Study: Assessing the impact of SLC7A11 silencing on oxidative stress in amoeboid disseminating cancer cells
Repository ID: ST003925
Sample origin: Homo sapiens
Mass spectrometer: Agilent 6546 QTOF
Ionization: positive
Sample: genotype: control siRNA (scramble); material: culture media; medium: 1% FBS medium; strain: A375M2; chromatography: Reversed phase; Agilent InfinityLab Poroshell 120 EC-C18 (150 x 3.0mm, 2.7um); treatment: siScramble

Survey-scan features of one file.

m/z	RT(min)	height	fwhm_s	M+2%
658.194	9.69	7.7e3	6	-
1062.811	9.69	7.2e3	5	-
1357.249	9.69	6.8e3	9	-
425.210	9.69	6.4e3	5	-
705.046	9.69	6.1e3	4	-
605.352	9.71	3.3e4	5	-
174.183	9.71	2.5e4	5	-
498.154	9.71	2.3e4	7	-
187.094	9.71	2.2e4	5	-
415.117	9.71	2.2e4	12	-
253.115	9.71	2.1e4	7	-
528.196	9.71	1.4e4	18	-
658.050	9.71	1.3e4	5	-
850.849	9.71	1.3e4	5	-
925.261	9.71	1.3e4	5	-
767.055	9.71	1.2e4	5	-
709.043	9.71	1.1e4	6	-
353.154	9.71	1.1e4	5	-
774.715	9.71	1.1e4	4	-
850.446	9.71	1.1e4	5	-
159.111	9.71	1.1e4	5	-
476.302	9.71	9.9e3	5	-
357.210	9.71	9.8e3	5	-
657.765	9.71	9.7e3	5	-
774.882	9.71	9.3e3	4	-
661.333	9.71	8.5e3	5	-
255.077	9.71	8.2e3	7	-
407.023	9.71	7.6e3	20	-
709.377	9.71	7.1e3	4	-
550.177	9.71	6.7e3	14	-
323.034	9.73	1.3e4	7	-
951.056	9.73	1.2e4	13	-
392.124	9.73	1.1e4	10	-
431.142	9.73	8.0e3	9	-
223.069	9.73	7.2e3	6	-
438.136	9.73	7.1e3	21	-
240.121	9.74	2.9e4	6	-
746.200	9.74	1.4e4	7	-
802.415	9.74	1.2e4	5	-
213.071	9.74	1.1e4	8	-
235.072	9.74	1.0e4	5	-
701.360	9.74	8.3e3	6	-
802.212	9.74	8.0e3	5	-
1002.518	9.74	7.8e3	4	-
766.811	9.74	7.6e3	5	-
555.217	9.74	7.3e3	5	-
935.084	9.74	7.0e3	10	-
801.553	9.74	6.8e3	4	-
701.481	9.74	6.5e3	7	-
894.610	9.74	6.0e3	5	-
279.129	9.74	5.9e3	5	-
464.169	9.76	2.0e4	5	-
801.407	9.76	1.0e4	8	-
565.156	9.76	7.5e3	9	-
894.446	9.76	7.0e3	5	-
934.637	9.76	6.2e3	7	-
283.072	9.78	2.4e4	10	-
706.207	9.78	2.1e4	11	22
180.062	9.78	1.9e4	21	-
621.209	9.78	1.5e4	6	-
570.324	9.78	1.4e4	5	-
316.977	9.78	1.2e4	5	-
446.159	9.78	1.2e4	5	-
212.087	9.78	1.0e4	6	-
277.559	9.78	9.2e3	9	-
322.993	9.78	9.1e3	6	-
503.160	9.78	9.0e3	14	-
269.109	9.78	6.6e3	16	-
701.235	9.78	6.4e3	8	-
769.724	9.78	6.2e3	6	-
923.667	9.78	6.2e3	5	-
923.466	9.78	5.9e3	7	-
169.074	9.79	1.8e4	5	-
458.120	9.79	1.7e4	44	-
882.651	9.79	1.1e4	5	-
882.446	9.79	8.7e3	6	-
470.090	9.79	7.6e3	12	-
663.192	9.79	7.6e3	9	-
769.559	9.79	7.1e3	5	-
882.455	9.79	6.6e3	6	-
528.273	9.81	1.7e4	6	-
619.409	9.81	1.3e4	6	-
215.123	9.81	1.0e4	8	-
882.851	9.81	9.8e3	6	-
889.794	9.81	9.6e3	5	-
735.711	9.81	8.9e3	4	-
218.938	9.81	8.4e3	23	-
883.051	9.81	8.1e3	6	-
298.867	9.81	7.8e3	11	-
246.932	9.81	7.5e3	22	-
897.118	9.81	7.2e3	4	-
890.128	9.81	6.7e3	5	-
883.248	9.81	6.1e3	4	-
866.444	9.81	6.0e3	6	-
180.928	9.83	1.2e4	21	-
702.141	9.83	7.1e3	9	-
738.749	9.83	7.0e3	5	-
109.942	9.83	6.0e3	19	-
686.175	9.84	3.9e4	10	17
176.969	9.84	2.5e4	19	-
